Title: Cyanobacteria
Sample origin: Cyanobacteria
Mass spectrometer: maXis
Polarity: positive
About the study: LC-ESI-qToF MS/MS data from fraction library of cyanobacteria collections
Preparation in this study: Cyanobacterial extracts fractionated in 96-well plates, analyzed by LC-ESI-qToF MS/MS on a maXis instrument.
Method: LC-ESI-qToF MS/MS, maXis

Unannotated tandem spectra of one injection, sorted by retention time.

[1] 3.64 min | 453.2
453.2:100 270.1:6 344.4:6 149.0:6 401.2:5 264.2:5 269.0:5 376.8:5 414.2:5 418.2:5 453.4:5 137.0:4 404.9:4 452.9:4 451.2:4 263.1:4 353.5:4 275.9:4 295.2:4 325.7:4 382.3:4 164.0:4 435.8:4 284.9:4 358.8:4 423.2:4

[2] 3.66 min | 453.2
453.2:100 335.5:4 452.9:4 396.9:3 257.3:3 312.3:3 375.9:3 311.9:3 368.0:3 377.3:3 234.1:3 410.3:3 97.0:3 105.1:3 307.9:3 368.4:3 329.3:3 342.2:3 253.0:3 152.1:3 282.9:3 350.4:3 398.8:3 276.1:3 438.2:3 357.2:2 453.3:2 195.1:2 223.0:2 362.9:2 387.8:2 287.1:2 211.6:2 317.9:2 386.9:2 374.9:2

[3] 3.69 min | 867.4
453.2:100 454.2:16 455.2:15

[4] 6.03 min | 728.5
728.5:100 637.4:9 598.8:8 728.4:8 319.2:7 392.9:7 226.9:7 634.7:7 473.0:7 135.1:7 678.8:7 728.7:7 480.3:6 650.0:6 374.8:6 404.9:6 518.3:6 639.2:6 715.1:6 376.2:6 667.9:6 67.6:6 588.4:6 603.4:6 705.2:5 518.8:5 563.7:5 479.3:5 595.8:5 290.4:5 591.3:5 603.8:5 664.6:5 725.8:5 685.1:5

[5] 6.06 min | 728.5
728.5:100 480.3:10 479.3:7 728.7:7 135.1:7 590.9:7 646.8:6 710.9:6 441.2:5 675.4:5 619.9:5 272.2:5 419.2:5 665.9:5 311.1:5 616.3:5 723.7:5 149.0:5 227.0:5 463.3:5 555.1:5 650.8:5 565.1:5 607.3:5 637.8:5 716.1:5 316.2:4 334.8:4 536.0:4 600.9:4 625.3:4 543.1:4 726.9:4

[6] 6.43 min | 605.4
605.4:100 190.1:9 527.9:9 495.2:9 386.9:8 430.9:8 326.9:8 412.0:8 392.9:7 257.2:7 262.9:7 556.8:7 265.9:7 474.0:7 602.4:7 369.2:7 468.9:6 159.0:6

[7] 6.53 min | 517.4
517.4:100 227.0:21 505.8:10 475.3:9 416.9:8 407.1:7 232.1:7 364.9:7 392.2:7 389.8:7 517.6:7 251.1:6 396.8:5

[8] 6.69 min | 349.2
349.2:100 270.3:11 345.9:9 289.9:9 74.7:8 269.0:8 272.9:7 270.9:7 251.1:7 277.2:7 345.0:7 189.0:7 349.3:7 193.4:6 206.8:6 203.9:6 282.9:6 298.8:6 257.3:6 347.2:6 347.2:6 238.0:6 235.0:5 286.9:5 303.9:5 323.9:5 217.0:5 71.9:5 322.4:5

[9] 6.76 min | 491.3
491.3:100 288.9:9 57.9:8 488.4:8 417.3:8 383.2:7 363.2:7 285.1:7 379.2:6 403.8:6 169.1:6 160.0:6 291.1:6 228.8:5 241.1:5 445.9:5 433.1:5 218.1:5 325.3:5 420.2:5 128.0:5 224.9:5 451.1:5 392.9:5 220.9:4

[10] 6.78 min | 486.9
288.9:100 479.3:86 428.2:81 485.3:74 368.9:71 401.2:71 207.1:69 232.1:64 485.0:63 232.9:59 393.2:58 335.3:56 418.9:55 437.2:53 281.1:52 306.4:52 379.2:52 480.2:52 407.2:51 402.2:49 52.0:48 250.9:48 270.1:33

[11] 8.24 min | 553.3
553.3:100 537.8:7 288.9:7 486.9:7 71.5:6 528.0:6 151.4:6 213.1:5 263.0:5 436.9:5 481.3:5 235.1:5 342.6:5 184.7:5 482.7:5 553.4:5 280.9:5 324.9:5 452.8:5 484.7:5 333.2:5 351.8:5 352.9:5 517.9:5 395.6:5 513.6:4 553.1:4 226.9:4 272.1:4 441.3:4 177.1:4 227.0:4 355.9:4 482.9:4 495.3:4 553.2:4

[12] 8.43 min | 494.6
494.6:100 494.3:13 425.1:11 118.6:9 468.7:9 215.1:8 471.2:8 492.6:8 432.4:8 220.9:7 351.0:7 387.8:7 475.3:7 226.9:7 380.9:7 485.3:7 494.8:7 159.0:7 242.3:7 360.9:6 416.0:6 288.9:6 424.9:5

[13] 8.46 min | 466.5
466.5:100 307.9:7 466.4:7 430.8:6 47.4:6 425.2:6 239.1:5 235.1:5 242.3:5 463.5:5 363.2:5 464.4:5 437.2:5 466.3:5 399.4:5 232.9:5 409.7:5 288.9:5 383.2:5 422.4:5 220.1:4 262.9:4 177.1:4 293.2:4 463.2:4 464.5:4 466.6:4 269.6:4 466.8:4

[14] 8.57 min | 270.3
270.3:100 260.4:7 109.1:6 155.1:6 270.4:6 167.0:6 172.0:6 176.1:6 121.1:6 202.9:6 230.9:6 204.0:6 268.3:5 75.2:5 80.6:5 162.9:5 151.2:5 186.2:4 230.2:4

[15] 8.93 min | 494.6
494.6:100 381.3:15 288.9:11 492.6:7 220.9:6 494.3:5 474.0:5 356.9:4 125.1:4 290.9:4 270.3:4 313.1:4 382.3:4 423.3:4 494.3:4 100.1:4 424.3:4 297.1:3 346.2:3 159.0:3 309.1:3 383.3:3 491.5:3 472.3:3 424.9:3 475.8:3

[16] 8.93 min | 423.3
423.3:100 289.0:7 381.2:7 423.2:7 376.4:6 423.0:6 322.6:6 158.9:6 377.2:6 288.9:6 394.3:6 253.1:6 381.0:6 206.7:5 254.9:5 356.9:5 404.3:5 220.9:5 376.9:5 287.2:5 369.8:5 415.9:5 313.2:4

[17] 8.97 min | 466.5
466.5:100 326.9:7 447.8:6 135.1:6 220.9:6 366.1:6 463.8:6 242.3:6 405.3:6 194.5:5 375.7:5 461.3:5 185.9:5 336.2:5 295.2:5 455.7:5 466.8:4

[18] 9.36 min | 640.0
640.0:100 505.8:98 525.3:92 174.9:83 637.4:83 161.0:81 240.9:81 243.9:81 249.1:81 227.0:79 182.7:77 496.9:77 290.9:73 430.9:73 432.9:73 216.9:71 286.2:71

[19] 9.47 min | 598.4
598.4:100 227.0:23 236.2:11 596.6:11 596.9:9 105.3:9 563.4:9 497.3:8 472.3:8 595.9:8 462.9:8 551.8:8 133.1:8 446.8:8 299.1:7 159.0:7 587.4:7 596.6:7 235.1:7 554.7:7 579.5:7 218.9:7 404.9:7 311.3:7 585.2:7 430.9:6 162.1:6 362.9:6 484.7:6 535.9:6

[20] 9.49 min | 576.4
576.4:100 573.4:14 184.9:10 214.2:10 517.3:9 517.4:9 314.8:9 294.8:8 434.3:8 565.9:8 574.4:8 294.9:8 260.9:8 439.2:8 443.9:8 140.1:7 227.0:7 306.9:7 435.7:7 531.8:7 424.4:7 440.9:7 442.9:7 573.9:7 574.5:7 371.2:6 482.1:6 382.8:6 491.4:6 300.6:6 362.9:6 367.3:6 493.6:6 222.1:6 375.3:6 502.4:6

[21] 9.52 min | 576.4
576.4:100 573.4:12 480.6:11 540.8:11 442.9:10 573.9:9 576.6:9 184.9:9 414.9:9 540.3:9 362.9:9 534.2:8 145.1:8 508.9:8 565.9:8 576.2:8 439.3:8 460.9:7 565.4:7 308.9:7 227.0:7 263.1:7 371.2:7 533.8:7 574.4:6 576.3:5

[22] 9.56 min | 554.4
554.4:100 551.9:10 552.3:8 347.2:8 352.9:7 552.4:7 519.0:7 552.4:7 315.8:6 543.4:6 285.8:6 486.9:6 233.1:6 159.0:5 231.0:5 420.9:5 549.8:5 467.3:5 544.4:5 382.8:5 413.8:5 416.9:5 442.9:5 330.9:4 541.4:4 551.3:3

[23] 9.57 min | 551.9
232.1:100 243.1:96 549.3:94 406.3:92 551.6:92 402.8:87 498.3:87 505.3:87 110.2:85 486.0:85 369.0:79 445.8:79 543.9:72 353.3:70 386.9:70 486.9:68

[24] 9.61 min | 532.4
532.4:100 226.9:9 522.9:7 159.0:6 265.0:6 272.6:6 489.1:6 498.3:6 530.4:6 417.9:6 532.2:6 377.2:6 479.6:6 521.9:6 170.2:6 532.5:5 412.9:5 262.9:5 372.9:5 384.2:5 476.3:5 327.2:5 249.2:5 319.0:5 426.9:5 530.0:5 380.3:5 469.8:5 532.3:5 291.2:4 411.3:4 330.9:4 508.3:4 529.4:4 423.2:4 453.8:4

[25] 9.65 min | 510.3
508.6:100 510.3:89 227.0:11 510.6:8 254.1:6 196.1:6 374.2:6 159.7:6 306.9:5 487.3:5 463.3:5 283.3:5 329.2:5 377.2:5 432.8:5 153.1:5 507.9:5 499.1:5 506.7:5 228.2:5 262.3:5 499.9:5 232.1:5 252.3:5 270.3:5 508.5:5 397.2:4 472.2:4 491.5:4 133.1:4 157.1:4 474.3:4 475.8:4

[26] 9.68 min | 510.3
510.3:100 508.6:81 510.6:19 256.3:8 276.7:7 254.6:7 453.8:7 242.3:7 323.7:7 499.3:7 499.8:7 336.2:6 506.8:6 308.9:6 507.3:6 407.8:6 297.3:6 308.7:6 374.9:5 387.1:5 471.1:5 505.2:5 306.9:5 389.8:5 415.2:5 270.3:5 442.9:5 446.0:5 259.3:5 480.3:5 486.3:5 316.9:5 87.4:5 470.1:5 507.4:5 510.5:5

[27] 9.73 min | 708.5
708.4:100 413.3:29 519.3:24 414.3:16 226.9:14 494.3:12 495.3:9 705.5:7 520.3:6 493.3:6 367.9:6 498.9:6 412.8:5 238.1:5 215.6:5 287.2:5 216.1:5 217.1:5 507.1:5 51.5:5 708.3:5 227.0:5 211.1:5 556.8:5 675.5:5 588.9:5 648.5:5 159.0:4 174.0:4 460.8:4 471.7:4 652.4:4 489.1:4 430.9:4 466.5:4 619.9:4

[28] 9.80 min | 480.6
480.6:100 413.3:14 478.3:9 323.2:7 433.2:7 444.3:7 478.5:7 246.0:7 242.9:6 480.4:6 480.2:6 226.9:6 345.8:6 272.9:6 418.1:6 480.4:6 411.1:5 394.3:5 396.3:5 416.5:5 436.5:5 129.0:5 263.2:5 477.3:5 478.3:5 479.0:4

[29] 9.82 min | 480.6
480.6:100 478.5:11 480.3:9 287.6:8 461.3:8 227.0:8 413.3:8 441.3:7 464.5:7 476.7:7 477.3:7 244.6:6 477.1:6 415.8:6 444.8:6 478.5:6 240.3:6 242.3:6 278.9:6

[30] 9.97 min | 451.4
451.4:100 413.3:13 414.3:7 383.3:6 177.0:5 177.1:4 449.4:4 435.1:4 448.2:4 411.2:4 429.0:4 203.9:3 360.7:3 412.4:3 449.3:3 451.2:3 337.9:3 381.3:3
